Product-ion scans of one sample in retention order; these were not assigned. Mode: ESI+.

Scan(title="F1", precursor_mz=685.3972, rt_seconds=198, productMz=np.array([133.1043, 166.0915, 183.0209, 258.9250, 265.0874, 277.1024, 313.1429, 364.1469, 416.9060, 449.2379, 544.6711, 622.0294, 640.6646, 682.3065, 683.2978, 683.3322, 683.3961, 685.3956]), i=np.array([9, 7, 7, 7, 8, 9, 7, 8, 10, 7, 7, 22, 10, 7, 15, 10, 14, 100]))

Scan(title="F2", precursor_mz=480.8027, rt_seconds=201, productMz=np.array([80.0557, 87.0421, 88.0513, 89.0593, 124.0807, 133.0856, 144.0781, 155.1008, 166.0904, 177.1122, 188.1024, 199.1288, 221.1380, 239.1505, 243.1512, 276.1572, 298.6731, 479.2523]), i=np.array([10, 7, 7, 58, 17, 100, 8, 9, 19, 47, 24, 14, 41, 7, 9, 13, 7, 14]))

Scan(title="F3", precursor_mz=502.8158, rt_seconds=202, productMz=np.array([89.0591, 90.0605, 102.0661, 107.0687, 124.0808, 133.0861, 144.0800, 166.0902, 177.1135, 188.1069, 199.1277, 210.1149, 221.1415, 243.1490, 254.1451, 265.1654, 494.2940, 501.2642]), i=np.array([91, 9, 8, 10, 17, 100, 13, 25, 52, 28, 15, 10, 11, 10, 21, 19, 11, 33]))

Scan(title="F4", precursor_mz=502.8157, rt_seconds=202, productMz=np.array([80.0527, 87.0427, 89.0596, 90.0616, 117.0925, 124.0823, 133.0856, 144.0768, 166.0913, 177.1135, 188.1039, 199.1249, 210.1183, 221.1416, 232.1314, 243.1505, 265.1668, 501.2601]), i=np.array([5, 12, 100, 6, 6, 9, 72, 17, 15, 36, 14, 11, 12, 22, 10, 17, 9, 26]))

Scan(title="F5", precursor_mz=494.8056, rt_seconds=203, productMz=np.array([87.0427, 89.0601, 102.0689, 103.0370, 111.0736, 124.0818, 131.0722, 133.0859, 146.0933, 155.0995, 175.0948, 177.1142, 186.1116, 199.1258, 221.1373, 222.1435, 327.1952, 493.2894]), i=np.array([17, 100, 17, 9, 6, 37, 11, 94, 20, 50, 10, 42, 6, 36, 17, 8, 6, 7]))

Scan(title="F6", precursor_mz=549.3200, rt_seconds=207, productMz=np.array([89.0597, 102.0664, 133.0860, 134.0905, 144.0767, 155.0980, 166.0888, 177.1124, 188.1043, 199.1254, 210.1174, 221.1395, 232.1266, 254.1497, 265.1694, 276.1564, 547.3272, 549.3275]), i=np.array([100, 9, 76, 8, 13, 8, 21, 67, 21, 12, 37, 25, 15, 10, 13, 8, 9, 11]))

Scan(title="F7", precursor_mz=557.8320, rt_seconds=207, productMz=np.array([89.0593, 133.0853, 144.0794, 166.0903, 175.0954, 177.1129, 188.1055, 210.1141, 232.1271, 254.1436, 276.1535, 517.2400, 546.8454, 547.3362, 549.3240, 549.8240, 555.1925, 557.8314]), i=np.array([93, 89, 28, 27, 18, 44, 26, 38, 22, 31, 25, 20, 30, 18, 100, 52, 16, 97]))

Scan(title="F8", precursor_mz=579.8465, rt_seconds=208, productMz=np.array([89.0602, 133.0858, 134.0908, 144.0748, 149.0242, 166.0904, 177.1130, 193.0511, 221.1402, 232.1296, 254.1436, 560.3464, 563.2673, 568.8502, 571.3302, 571.8346, 577.8726, 579.8458]), i=np.array([71, 95, 18, 30, 29, 20, 67, 65, 33, 43, 18, 16, 35, 38, 77, 68, 31, 100]))

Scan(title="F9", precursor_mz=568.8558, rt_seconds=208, productMz=np.array([80.0556, 87.0461, 89.0585, 124.0793, 133.0860, 144.0782, 146.0945, 166.0906, 177.1119, 188.1027, 210.1161, 219.1308, 221.1364, 232.1275, 243.1508, 479.2598, 567.3040, 568.8526]), i=np.array([7, 8, 75, 9, 100, 25, 10, 19, 42, 15, 16, 7, 14, 11, 18, 6, 73, 8]))

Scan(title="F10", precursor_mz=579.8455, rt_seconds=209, productMz=np.array([89.0598, 133.0858, 144.0783, 149.0222, 177.1116, 188.1052, 193.0488, 210.1174, 221.1414, 232.1287, 254.1428, 568.8566, 569.3118, 569.3600, 571.3300, 571.8364, 577.3662, 579.8469]), i=np.array([44, 100, 19, 10, 48, 16, 42, 17, 10, 11, 32, 25, 11, 24, 60, 47, 10, 75]))

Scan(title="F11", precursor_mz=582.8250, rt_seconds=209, productMz=np.array([89.0596, 133.0852, 144.0751, 149.0239, 177.1142, 188.1029, 193.0490, 199.0953, 210.1198, 232.1325, 276.1548, 571.3303, 571.8348, 579.8450, 580.3433, 580.8506, 581.3139, 582.8267]), i=np.array([27, 23, 13, 7, 16, 10, 11, 6, 15, 11, 8, 28, 10, 41, 35, 6, 12, 100]))

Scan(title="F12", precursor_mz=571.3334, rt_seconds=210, productMz=np.array([89.0592, 124.0813, 133.0617, 133.0859, 134.0867, 144.0778, 166.0883, 177.1119, 188.1049, 210.1183, 221.1377, 222.1466, 232.1309, 243.1526, 254.1428, 568.8578, 569.3651, 571.3335]), i=np.array([100, 12, 11, 88, 11, 22, 23, 61, 25, 41, 25, 11, 16, 10, 17, 13, 13, 25]))

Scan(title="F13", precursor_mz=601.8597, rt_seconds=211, productMz=np.array([87.0474, 89.0595, 133.0856, 166.0906, 177.1125, 188.1041, 221.1377, 254.1443, 265.1651, 590.8679, 591.3608, 593.3446, 593.8597, 594.3574, 599.2308, 599.3849, 599.8774, 601.8583]), i=np.array([13, 53, 72, 20, 34, 20, 13, 14, 14, 18, 21, 57, 22, 17, 14, 12, 12, 100]))

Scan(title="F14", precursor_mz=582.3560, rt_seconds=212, productMz=np.array([80.0534, 87.0458, 89.0595, 102.0676, 103.0368, 117.0900, 124.0815, 133.0858, 155.1000, 156.1032, 168.1091, 177.1125, 178.1156, 199.1270, 221.1396, 222.1443, 243.1532, 265.1645]), i=np.array([7, 13, 85, 18, 8, 12, 11, 100, 25, 9, 10, 82, 8, 32, 44, 9, 27, 20]))

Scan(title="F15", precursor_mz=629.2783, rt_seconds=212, productMz=np.array([89.0613, 133.0876, 144.0758, 150.0307, 155.0605, 371.0457, 416.1334, 451.2237, 601.2441, 607.6936, 625.8369, 626.1066, 626.2543, 626.3499, 626.7508, 626.8514, 627.3555, 629.2764]), i=np.array([2, 3, 2, 2, 2, 2, 2, 2, 2, 2, 2, 2, 4, 100, 2, 56, 18, 63]))

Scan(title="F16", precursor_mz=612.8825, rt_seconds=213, productMz=np.array([89.0599, 102.0674, 124.0803, 133.0850, 155.0971, 166.0907, 177.1115, 188.1044, 199.1297, 210.1201, 221.1418, 230.1525, 232.1252, 254.1455, 276.1563, 317.7050, 611.3401, 612.8840]), i=np.array([64, 9, 10, 100, 8, 26, 37, 12, 22, 17, 27, 9, 11, 8, 9, 13, 35, 11]))

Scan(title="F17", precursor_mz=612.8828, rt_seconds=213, productMz=np.array([80.0537, 87.0418, 89.0600, 102.0670, 133.0851, 134.0902, 144.0766, 166.0880, 175.0938, 177.1114, 188.0995, 210.1159, 221.1393, 232.1281, 243.1499, 265.1643, 362.2198, 611.3207]), i=np.array([13, 12, 96, 10, 100, 10, 23, 12, 17, 76, 16, 11, 39, 26, 11, 12, 9, 42]))

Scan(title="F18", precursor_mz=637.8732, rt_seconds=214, productMz=np.array([87.0461, 89.0597, 133.0857, 134.0853, 144.0770, 155.1017, 175.0951, 177.1106, 188.1010, 210.1183, 221.1396, 230.1587, 252.1672, 265.1672, 276.1622, 626.3859, 634.3282, 637.8753]), i=np.array([8, 71, 100, 7, 19, 8, 7, 42, 14, 25, 37, 7, 7, 13, 24, 7, 9, 7]))

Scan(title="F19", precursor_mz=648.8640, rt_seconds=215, productMz=np.array([87.0444, 89.0586, 133.0852, 149.0243, 177.1145, 193.0480, 221.1416, 232.1306, 237.0739, 276.1559, 298.1714, 637.3707, 637.8704, 638.3864, 645.8851, 646.3903, 646.8892, 648.8651]), i=np.array([7, 21, 26, 4, 7, 18, 8, 14, 6, 8, 6, 11, 9, 7, 30, 28, 14, 100]))

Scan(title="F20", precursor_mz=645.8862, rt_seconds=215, productMz=np.array([87.0425, 89.0605, 124.0747, 133.0861, 157.0896, 177.1116, 221.1367, 232.1392, 254.1387, 295.6966, 320.1849, 634.8937, 637.8798, 643.2554, 643.4024, 643.9183, 644.0028, 645.8803]), i=np.array([27, 86, 15, 67, 15, 81, 23, 19, 14, 15, 18, 16, 32, 14, 24, 15, 16, 100]))

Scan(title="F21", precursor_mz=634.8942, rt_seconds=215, productMz=np.array([89.0595, 90.0690, 133.0860, 144.0800, 155.0946, 166.0894, 177.0888, 177.1144, 199.1200, 208.1359, 210.1206, 221.1420, 232.1321, 298.1720, 631.3309, 632.8560, 633.3400, 634.9023]), i=np.array([100, 12, 58, 15, 13, 13, 12, 31, 10, 10, 22, 22, 13, 18, 16, 10, 37, 10]))

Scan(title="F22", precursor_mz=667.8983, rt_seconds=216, productMz=np.array([89.0603, 133.0858, 144.0736, 177.1127, 193.0491, 237.0754, 254.1420, 276.1573, 320.1833, 652.3283, 656.9110, 657.4114, 657.9294, 659.3876, 659.8853, 665.4224, 665.9243, 667.8972]), i=np.array([12, 51, 8, 21, 14, 7, 7, 8, 11, 7, 7, 19, 7, 24, 28, 33, 23, 100]))

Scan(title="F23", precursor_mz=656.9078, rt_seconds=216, productMz=np.array([89.0599, 102.0668, 133.0853, 146.0933, 166.0893, 177.1100, 188.1069, 210.1141, 221.1419, 254.1509, 265.1649, 276.1608, 429.1689, 460.2597, 634.8832, 653.3771, 655.3514, 656.8990]), i=np.array([66, 14, 100, 16, 13, 36, 18, 14, 21, 17, 25, 16, 13, 14, 12, 17, 48, 23]))

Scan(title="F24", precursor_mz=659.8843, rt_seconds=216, productMz=np.array([89.0605, 133.0859, 144.0742, 175.0925, 177.1118, 188.0999, 210.1184, 232.1328, 243.1524, 276.1548, 298.6742, 480.2508, 648.3866, 655.8643, 656.3690, 656.8616, 656.9127, 657.4166]), i=np.array([100, 99, 16, 10, 53, 17, 18, 20, 15, 13, 20, 10, 15, 14, 12, 21, 23, 31]))

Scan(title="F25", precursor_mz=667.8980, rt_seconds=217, productMz=np.array([89.0609, 133.0867, 166.0876, 177.1124, 210.1163, 221.1400, 265.1645, 298.6730, 313.2091, 612.8985, 656.9142, 657.3743, 659.3846, 659.8903, 660.3883, 665.4252, 665.9132, 667.9006]), i=np.array([82, 41, 21, 74, 17, 43, 14, 15, 14, 23, 17, 16, 35, 25, 23, 31, 17, 100]))

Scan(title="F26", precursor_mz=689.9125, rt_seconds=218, productMz=np.array([89.0613, 133.0861, 175.1023, 177.1101, 189.1044, 221.1403, 222.1446, 265.1641, 657.3665, 670.4348, 678.9240, 679.4146, 681.3996, 681.8909, 687.2850, 687.4236, 687.9333, 689.9120]), i=np.array([25, 28, 7, 41, 12, 15, 11, 7, 7, 10, 13, 8, 24, 12, 20, 18, 25, 100]))

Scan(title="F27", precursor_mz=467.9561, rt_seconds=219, productMz=np.array([80.0546, 89.0591, 102.0679, 117.0905, 124.0809, 133.0856, 144.0794, 146.0948, 155.0974, 164.1064, 166.0901, 177.1144, 178.1157, 188.1068, 189.7703, 215.1276, 221.1409, 283.1732]), i=np.array([23, 100, 27, 8, 23, 56, 21, 21, 28, 10, 24, 55, 13, 11, 8, 12, 15, 10]))

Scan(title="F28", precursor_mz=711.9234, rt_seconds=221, productMz=np.array([87.0440, 89.0613, 114.8824, 124.0833, 131.0728, 133.0878, 177.1115, 221.1438, 243.1527, 265.1645, 287.1824, 339.7192, 411.1948, 686.6870, 701.9436, 709.4543, 709.9698, 711.9295]), i=np.array([32, 55, 25, 34, 22, 100, 76, 53, 26, 32, 21, 20, 20, 23, 24, 49, 22, 65]))

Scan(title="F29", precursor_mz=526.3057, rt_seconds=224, productMz=np.array([89.0607, 133.0847, 151.0699, 153.0821, 177.1088, 207.0612, 210.1234, 232.1281, 254.1447, 258.1594, 277.0832, 309.1707, 311.1552, 461.1919, 511.6043, 520.6376, 520.9720, 524.2030]), i=np.array([91, 100, 26, 22, 22, 28, 27, 32, 35, 26, 26, 23, 24, 31, 22, 33, 27, 29]))

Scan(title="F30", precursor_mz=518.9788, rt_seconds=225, productMz=np.array([89.0591, 102.0666, 112.0741, 124.0818, 131.0699, 133.0859, 155.0983, 166.0924, 177.1098, 178.1157, 188.1057, 199.0968, 199.1222, 221.1399, 254.1459, 296.1392, 300.1997, 324.1276]), i=np.array([100, 12, 11, 28, 8, 67, 12, 15, 51, 11, 11, 10, 8, 17, 11, 7, 8, 7]))

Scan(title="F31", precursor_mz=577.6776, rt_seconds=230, productMz=np.array([87.0423, 89.0595, 90.0607, 102.0683, 124.0793, 129.0755, 133.0843, 144.0771, 155.0974, 188.1054, 199.1283, 206.7782, 221.1438, 243.1567, 245.0945, 279.8154, 570.6147, 575.3145]), i=np.array([25, 100, 14, 20, 19, 15, 42, 19, 23, 22, 26, 16, 18, 14, 15, 13, 15, 15]))

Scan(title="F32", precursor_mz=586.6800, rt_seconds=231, productMz=np.array([80.0542, 89.0585, 90.0606, 124.0845, 133.0850, 155.0948, 166.0899, 177.1131, 199.1282, 221.1494, 232.8230, 243.1486, 287.1691, 287.6920, 318.1945, 348.1467, 465.2188, 537.8563]), i=np.array([14, 55, 14, 23, 100, 13, 29, 55, 30, 13, 13, 16, 14, 13, 19, 14, 21, 14]))

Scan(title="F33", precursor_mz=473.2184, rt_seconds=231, productMz=np.array([124.1386, 133.0865, 173.0978, 197.0955, 231.1251, 243.1505, 246.1124, 279.1707, 283.1352, 367.1824, 367.2270, 397.1986, 429.9195, 437.6526, 470.1580, 471.1494, 471.2159, 473.2181]), i=np.array([25, 28, 31, 23, 24, 25, 21, 22, 27, 28, 34, 37, 21, 23, 27, 26, 38, 100]))

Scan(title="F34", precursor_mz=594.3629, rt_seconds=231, productMz=np.array([80.0545, 89.0589, 102.0696, 133.0848, 144.0750, 177.1133, 186.1231, 190.1199, 210.1177, 221.1364, 243.1517, 247.1501, 337.2114, 343.1621, 349.1598, 466.2437, 591.3184, 592.3406]), i=np.array([15, 62, 17, 100, 12, 60, 12, 12, 14, 37, 29, 12, 12, 12, 14, 12, 16, 14]))

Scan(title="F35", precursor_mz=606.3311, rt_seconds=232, productMz=np.array([80.0553, 89.0594, 102.0672, 124.0781, 133.0858, 166.0909, 177.1127, 180.1022, 199.1281, 221.1408, 235.1182, 302.1581, 303.1301, 303.1744, 358.1782, 359.1775, 507.8255, 606.3275]), i=np.array([22, 69, 25, 21, 45, 16, 58, 32, 23, 23, 14, 15, 16, 36, 76, 26, 14, 100]))

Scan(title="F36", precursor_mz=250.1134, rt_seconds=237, productMz=np.array([129.0725, 134.0476, 134.0765, 137.0965, 152.0542, 163.9785, 165.0208, 166.0253, 173.1332, 182.0501, 183.0528, 193.0962, 194.0487, 198.0559, 208.0939, 225.9530, 250.1159]), i=np.array([4, 27, 7, 4, 4, 3, 12, 7, 3, 89, 16, 4, 12, 4, 5, 5, 100]))

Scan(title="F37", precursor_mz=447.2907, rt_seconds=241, productMz=np.array([161.1317, 166.0920, 215.1213, 219.1111, 255.1280, 267.1176, 283.1182, 284.1379, 285.1326, 299.1118, 311.1514, 393.1111, 428.3202, 429.1073, 429.3221, 430.3246, 445.3152, 447.2929]), i=np.array([2, 2, 2, 3, 5, 2, 10, 3, 2, 3, 19, 3, 17, 2, 3, 2, 2, 100]))

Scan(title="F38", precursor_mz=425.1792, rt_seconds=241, productMz=np.array([108.0416, 117.0905, 125.9945, 151.0721, 175.1366, 176.0626, 212.1100, 215.1259, 223.1301, 224.1358, 233.1851, 234.1835, 236.1043, 265.1147, 276.1942, 365.1594, 366.1627, 425.1826]), i=np.array([9, 56, 9, 9, 14, 9, 11, 9, 22, 9, 9, 9, 10, 9, 10, 19, 9, 100]))

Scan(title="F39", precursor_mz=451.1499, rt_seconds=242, productMz=np.array([84.0789, 166.0945, 209.1359, 227.1443, 239.1857, 283.1183, 284.1229, 311.1472, 312.1569, 317.1245, 343.2422, 351.2618, 358.3317, 393.1184, 397.2749, 432.1935, 448.3029, 451.1497]), i=np.array([14, 22, 19, 23, 15, 100, 35, 78, 19, 14, 24, 22, 14, 50, 35, 15, 38, 15]))

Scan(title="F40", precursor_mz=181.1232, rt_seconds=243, productMz=np.array([84.9597, 95.9727, 113.9653, 123.0667, 133.0495, 153.1313, 153.1836, 163.1121, 163.1505, 166.0981, 174.9526, 181.1239]), i=np.array([5, 6, 8, 6, 5, 10, 6, 5, 6, 7, 6, 100]))

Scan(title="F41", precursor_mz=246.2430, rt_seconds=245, productMz=np.array([131.0313, 147.0818, 165.1118, 212.1435, 215.0991, 228.2320, 246.2450]), i=np.array([8, 8, 5, 6, 6, 13, 100]))

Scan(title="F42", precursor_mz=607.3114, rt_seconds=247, productMz=np.array([148.0775, 166.0870, 167.0931, 253.1433, 273.1684, 289.1616, 291.1709, 292.1731, 299.1391, 357.1555, 407.2348, 480.2167, 480.2478, 482.2284, 570.2429, 573.9846, 605.3438, 607.3188]), i=np.array([57, 100, 15, 14, 20, 14, 69, 28, 20, 26, 17, 16, 16, 16, 14, 14, 17, 95]))

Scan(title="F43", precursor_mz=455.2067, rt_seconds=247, productMz=np.array([131.0890, 148.0619, 151.0736, 157.1030, 169.0927, 177.0747, 193.0935, 197.1191, 213.1021, 245.1588, 247.0951, 263.1027, 335.1640, 354.1802, 365.1756, 437.1851, 453.1826, 455.2106]), i=np.array([10, 10, 15, 13, 12, 13, 15, 10, 10, 10, 11, 10, 15, 14, 11, 20, 11, 100]))

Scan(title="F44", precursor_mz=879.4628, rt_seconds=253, productMz=np.array([147.1194, 229.1458, 237.1656, 257.0257, 269.1281, 343.1668, 375.1953, 434.2098, 448.2263, 497.3300, 507.2256, 508.2362, 546.2015, 631.3144, 632.3291, 737.7988, 799.0543, 879.4568]), i=np.array([10, 11, 10, 11, 9, 29, 14, 10, 13, 11, 22, 29, 11, 74, 30, 15, 11, 100]))

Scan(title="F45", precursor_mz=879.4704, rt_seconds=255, productMz=np.array([233.0337, 415.9602, 434.1994, 448.2423, 462.2096, 507.2402, 508.2401, 510.2504, 572.3041, 629.2891, 631.3068, 632.3123, 633.3215, 676.2576, 718.1409, 813.4233, 876.4827, 879.4677]), i=np.array([9, 8, 8, 8, 12, 23, 17, 9, 10, 14, 33, 13, 21, 10, 8, 8, 8, 100]))

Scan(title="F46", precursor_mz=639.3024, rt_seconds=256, productMz=np.array([133.0860, 164.1087, 177.1018, 197.1017, 241.1319, 301.1528, 302.1397, 302.1684, 329.1565, 355.1721, 371.1637, 386.1757, 411.2089, 429.1653, 431.1808, 516.2325, 637.3147, 639.3073]), i=np.array([12, 12, 11, 11, 15, 67, 12, 16, 28, 13, 12, 18, 14, 56, 23, 20, 16, 100]))

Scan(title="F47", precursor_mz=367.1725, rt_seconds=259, productMz=np.array([95.0863, 132.0101, 137.1003, 157.1056, 166.1310, 168.1441, 184.9506, 199.1075, 209.0980, 247.1338, 251.0896, 258.9385, 271.0976, 277.7981, 290.1494, 306.0651, 307.1535, 367.1761]), i=np.array([13, 15, 9, 10, 17, 7, 9, 12, 11, 10, 12, 7, 9, 10, 8, 9, 17, 100]))

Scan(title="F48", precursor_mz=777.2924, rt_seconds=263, productMz=np.array([81.0317, 131.0876, 161.1084, 197.1670, 215.1324, 220.1120, 260.0428, 281.1084, 308.9963, 399.1382, 495.7433, 541.5370, 542.2386, 589.1307, 598.7369, 674.6923, 691.1198, 777.2928]), i=np.array([10, 10, 10, 12, 12, 10, 10, 10, 10, 10, 10, 10, 11, 10, 11, 10, 12, 100]))

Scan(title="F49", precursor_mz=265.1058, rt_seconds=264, productMz=np.array([97.9889, 133.0072, 148.0696, 151.1058, 189.0601, 225.0768, 232.0036, 241.1075, 261.0952, 265.1062]), i=np.array([5, 5, 4, 3, 3, 5, 3, 7, 4, 100]))

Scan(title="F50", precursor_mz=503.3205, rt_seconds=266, productMz=np.array([111.1209, 133.0754, 146.1398, 162.1061, 177.1097, 191.1383, 318.0622, 351.1916, 365.3121, 369.1592, 369.2175, 427.0661, 431.2374, 445.1161, 458.0664, 482.1327, 495.1599, 503.3184]), i=np.array([10, 8, 9, 8, 8, 9, 8, 12, 12, 9, 8, 8, 10, 11, 12, 12, 8, 100]))

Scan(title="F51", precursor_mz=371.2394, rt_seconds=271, productMz=np.array([79.0524, 83.0502, 105.0666, 121.0702, 150.0960, 161.1386, 177.1218, 209.1546, 217.1999, 229.9217, 245.1920, 269.9429, 295.9848, 297.1759, 338.0045, 349.0859, 369.1875, 371.2375]), i=np.array([11, 9, 9, 10, 9, 11, 10, 10, 9, 8, 8, 13, 12, 9, 13, 9, 30, 100]))

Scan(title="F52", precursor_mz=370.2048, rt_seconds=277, productMz=np.array([120.0822, 121.0609, 132.0061, 132.8327, 147.0818, 148.0916, 161.0926, 215.1812, 248.0513, 264.1785, 269.1604, 309.1695, 310.1820, 311.1866, 324.2030, 327.2036, 351.2343, 370.2011]), i=np.array([12, 16, 10, 12, 22, 13, 16, 12, 10, 13, 11, 11, 28, 10, 18, 11, 19, 100]))

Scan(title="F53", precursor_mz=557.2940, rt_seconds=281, productMz=np.array([109.0994, 115.0786, 131.0713, 132.0748, 134.0793, 159.0519, 231.1012, 259.1235, 305.1841, 407.1120, 407.2569, 442.1823, 479.2467, 515.2446, 541.0517, 541.3944, 554.7194, 557.2993]), i=np.array([9, 20, 9, 12, 10, 9, 11, 9, 9, 9, 9, 9, 10, 11, 9, 21, 12, 100]))

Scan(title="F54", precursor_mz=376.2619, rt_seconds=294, productMz=np.array([87.0421, 127.0403, 133.0996, 169.1182, 205.1245, 209.1330, 227.2040, 275.1752, 276.1835, 292.2034, 302.1852, 333.2296, 343.1383, 346.2390, 346.2713, 354.0807, 365.1292, 376.2583]), i=np.array([10, 5, 6, 6, 6, 6, 6, 14, 6, 26, 16, 6, 6, 12, 5, 7, 8, 100]))

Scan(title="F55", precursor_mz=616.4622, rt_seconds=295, productMz=np.array([117.0878, 131.0759, 175.1298, 233.1747, 245.9384, 246.9197, 248.9131, 267.9376, 287.1865, 287.9507, 288.9356, 291.9448, 301.1787, 308.9399, 475.9964, 540.0101, 558.0198, 616.4575]), i=np.array([32, 23, 26, 24, 62, 50, 26, 29, 25, 33, 30, 26, 24, 24, 50, 64, 29, 100]))

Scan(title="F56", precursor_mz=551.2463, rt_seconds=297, productMz=np.array([157.1021, 161.1012, 173.1343, 191.0709, 229.1586, 231.1732, 265.1515, 277.0039, 287.1478, 305.1529, 340.2011, 491.2348, 492.2291, 493.2387, 494.2337, 548.2253, 548.3903, 551.2421]), i=np.array([16, 8, 9, 8, 13, 13, 9, 8, 8, 11, 9, 11, 8, 14, 9, 8, 8, 100]))

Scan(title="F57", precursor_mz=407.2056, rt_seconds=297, productMz=np.array([121.0997, 143.0904, 149.1328, 167.1461, 197.0865, 209.1597, 212.0855, 225.1634, 247.0313, 269.1704, 287.1579, 290.2134, 329.0380, 347.1792, 348.1895, 354.2651, 365.2096, 407.2002]), i=np.array([10, 10, 11, 10, 13, 15, 9, 15, 9, 14, 16, 10, 10, 18, 16, 12, 12, 100]))

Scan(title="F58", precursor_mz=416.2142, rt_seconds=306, productMz=np.array([91.0537, 107.0861, 111.0439, 112.0457, 119.0854, 120.0886, 121.0903, 129.0530, 133.0654, 135.0801, 136.0855, 175.1437, 281.1396, 283.1802, 294.1106, 337.2049, 367.1880, 391.1542]), i=np.array([4, 1, 2, 1, 100, 11, 2, 5, 1, 12, 2, 2, 1, 1, 2, 1, 1, 2]))

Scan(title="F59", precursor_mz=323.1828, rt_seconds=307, productMz=np.array([81.0674, 123.1120, 155.0272, 163.1481, 172.1406, 201.1276, 205.1513, 236.1016, 241.1711, 259.0924, 265.1367, 268.1059, 277.1479, 305.2044, 307.1908, 307.2501, 319.2346, 323.1797]), i=np.array([9, 7, 12, 6, 9, 5, 5, 7, 6, 9, 6, 8, 27, 6, 6, 6, 7, 100]))

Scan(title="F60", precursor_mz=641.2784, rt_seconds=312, productMz=np.array([131.0845, 145.0964, 157.0984, 171.1211, 199.1500, 200.1505, 259.1721, 292.9196, 313.2727, 461.2090, 519.2634, 521.2322, 579.2739, 580.2937, 581.2541, 582.2681, 639.3053, 641.2732]), i=np.array([10, 14, 12, 14, 33, 12, 9, 9, 13, 10, 24, 19, 14, 11, 29, 11, 70, 100]))

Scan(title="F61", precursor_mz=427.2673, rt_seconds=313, productMz=np.array([113.0641, 139.0375, 198.0512, 209.1394, 220.1429, 247.1693, 254.2447, 283.1708, 285.2448, 286.2455, 287.2563, 305.1627, 312.1545, 408.2583, 423.1916, 424.3251, 425.2140, 425.3255]), i=np.array([13, 8, 10, 11, 10, 13, 13, 8, 100, 23, 8, 8, 7, 26, 12, 19, 7, 14]))

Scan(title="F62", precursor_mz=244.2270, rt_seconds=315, productMz=np.array([86.1073, 141.1282, 182.1491, 183.1763, 184.2077, 202.2147, 226.2262, 227.1630, 227.1969, 242.1184, 244.2250]), i=np.array([5, 10, 6, 39, 9, 8, 13, 5, 11, 6, 100]))

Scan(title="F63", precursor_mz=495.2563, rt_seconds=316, productMz=np.array([105.0743, 119.0842, 120.0903, 175.1477, 176.1542, 235.1656, 236.1764, 295.1920, 311.2459, 325.2729, 375.2235, 376.2192, 377.1868, 415.2320, 435.2353, 437.2205, 493.2496, 495.2521]), i=np.array([9, 19, 9, 29, 12, 10, 8, 9, 8, 12, 21, 10, 10, 25, 20, 29, 19, 100]))

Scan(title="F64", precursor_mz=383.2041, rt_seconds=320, productMz=np.array([81.0781, 83.0836, 95.0475, 107.0866, 174.9869, 187.1413, 196.1678, 225.0555, 241.1540, 252.0722, 267.1213, 269.2329, 301.2214, 346.2976, 353.1907, 359.2350, 381.1791, 383.2030]), i=np.array([13, 9, 9, 10, 11, 8, 7, 7, 8, 12, 8, 8, 9, 7, 7, 8, 22, 100]))

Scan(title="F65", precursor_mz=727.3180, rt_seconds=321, productMz=np.array([198.1419, 213.1661, 225.1629, 274.1420, 285.1776, 286.1951, 413.2644, 427.2184, 433.2905, 607.2755, 665.2421, 665.2872, 667.2405, 667.2887, 703.3050, 721.3004, 725.3281, 727.3121]), i=np.array([9, 10, 17, 11, 9, 13, 23, 15, 14, 20, 13, 15, 11, 44, 9, 12, 32, 100]))

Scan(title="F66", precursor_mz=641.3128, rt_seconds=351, productMz=np.array([87.0429, 89.0600, 134.0983, 147.0826, 185.1255, 193.0713, 199.1310, 204.1412, 227.1756, 286.7010, 295.1917, 370.7052, 385.1649, 465.2044, 521.2993, 581.2895, 639.3760, 641.3161]), i=np.array([12, 16, 8, 8, 9, 10, 9, 8, 8, 8, 9, 8, 8, 12, 9, 20, 16, 100]))

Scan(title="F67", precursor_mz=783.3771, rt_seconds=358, productMz=np.array([89.0583, 133.0862, 423.2517, 539.3008, 601.3312, 632.6947, 636.3122, 659.3423, 661.3549, 663.3318, 721.3788, 723.3629, 724.3618, 742.4111, 780.3795, 780.4449, 781.4016, 783.3831]), i=np.array([13, 12, 15, 13, 13, 11, 11, 12, 21, 11, 34, 36, 18, 12, 12, 17, 82, 100]))

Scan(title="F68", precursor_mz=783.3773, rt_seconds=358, productMz=np.array([89.0612, 199.0701, 481.2970, 483.2769, 543.2928, 544.2908, 601.3473, 603.3054, 663.3309, 719.3602, 721.3749, 722.3889, 723.3636, 724.3619, 725.3530, 775.8770, 781.3932, 783.3856]), i=np.array([15, 12, 23, 21, 17, 21, 24, 20, 17, 14, 32, 12, 40, 15, 16, 18, 100, 97]))

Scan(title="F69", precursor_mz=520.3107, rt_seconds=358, productMz=np.array([93.0701, 147.1142, 161.1315, 184.0747, 203.1789, 204.1833, 263.1990, 383.2463, 403.2521, 411.1268, 443.2663, 444.2644, 445.2684, 449.1702, 454.1726, 465.2522, 472.1838, 517.3632]), i=np.array([9, 14, 15, 40, 100, 26, 11, 17, 8, 12, 35, 24, 11, 8, 8, 11, 12, 14]))

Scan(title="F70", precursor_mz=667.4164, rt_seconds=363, productMz=np.array([85.0998, 89.0599, 102.0694, 124.0788, 133.0852, 175.0966, 177.1114, 222.1454, 247.2055, 254.1435, 265.1659, 291.2340, 451.2320, 495.2618, 659.7589, 665.4199, 665.7568, 667.4072]), i=np.array([26, 44, 23, 21, 100, 20, 47, 18, 28, 27, 23, 21, 21, 22, 25, 97, 44, 92]))

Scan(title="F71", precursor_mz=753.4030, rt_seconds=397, productMz=np.array([149.1309, 175.1486, 221.1360, 453.2983, 513.3220, 573.3433, 574.3453, 631.3720, 633.3562, 634.3679, 635.3881, 691.3978, 693.3765, 694.3881, 750.4122, 751.4172, 751.5189, 753.4034]), i=np.array([3, 4, 3, 7, 6, 12, 7, 5, 11, 6, 4, 6, 13, 8, 7, 27, 13, 100]))

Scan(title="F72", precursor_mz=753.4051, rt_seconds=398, productMz=np.array([157.1206, 159.1185, 177.1159, 221.1441, 254.1478, 255.2120, 453.3012, 454.2980, 513.3208, 573.3379, 574.3384, 632.3827, 633.3562, 693.3882, 694.3805, 751.4229, 751.5172, 753.4029]), i=np.array([6, 4, 3, 3, 4, 4, 9, 5, 9, 13, 4, 4, 16, 14, 11, 26, 19, 100]))

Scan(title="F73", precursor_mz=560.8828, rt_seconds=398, productMz=np.array([89.0600, 124.0802, 133.0861, 177.1174, 221.1374, 259.2435, 260.2429, 270.1417, 298.1722, 319.2675, 439.3045, 461.2697, 499.3268, 543.3838, 549.8956, 552.3342, 552.3663, 560.8889]), i=np.array([80, 46, 73, 39, 44, 70, 37, 30, 48, 42, 44, 65, 74, 49, 37, 32, 44, 100]))

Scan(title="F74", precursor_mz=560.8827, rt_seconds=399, productMz=np.array([89.0588, 95.0853, 133.0968, 135.1263, 137.0876, 161.1337, 183.2094, 221.1405, 257.2336, 259.2411, 271.1614, 301.2205, 320.7613, 375.1997, 552.3682, 552.8726, 558.3805, 560.8844]), i=np.array([37, 31, 26, 33, 25, 30, 33, 32, 29, 61, 37, 47, 26, 26, 28, 53, 26, 100]))

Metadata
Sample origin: Homo sapiens
MS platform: maXis
Preparation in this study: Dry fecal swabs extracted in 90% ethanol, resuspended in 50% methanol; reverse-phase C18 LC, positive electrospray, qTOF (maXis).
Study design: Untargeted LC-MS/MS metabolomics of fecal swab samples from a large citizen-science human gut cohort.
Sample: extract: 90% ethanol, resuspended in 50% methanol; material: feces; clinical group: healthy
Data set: AmericanGut3K dataset
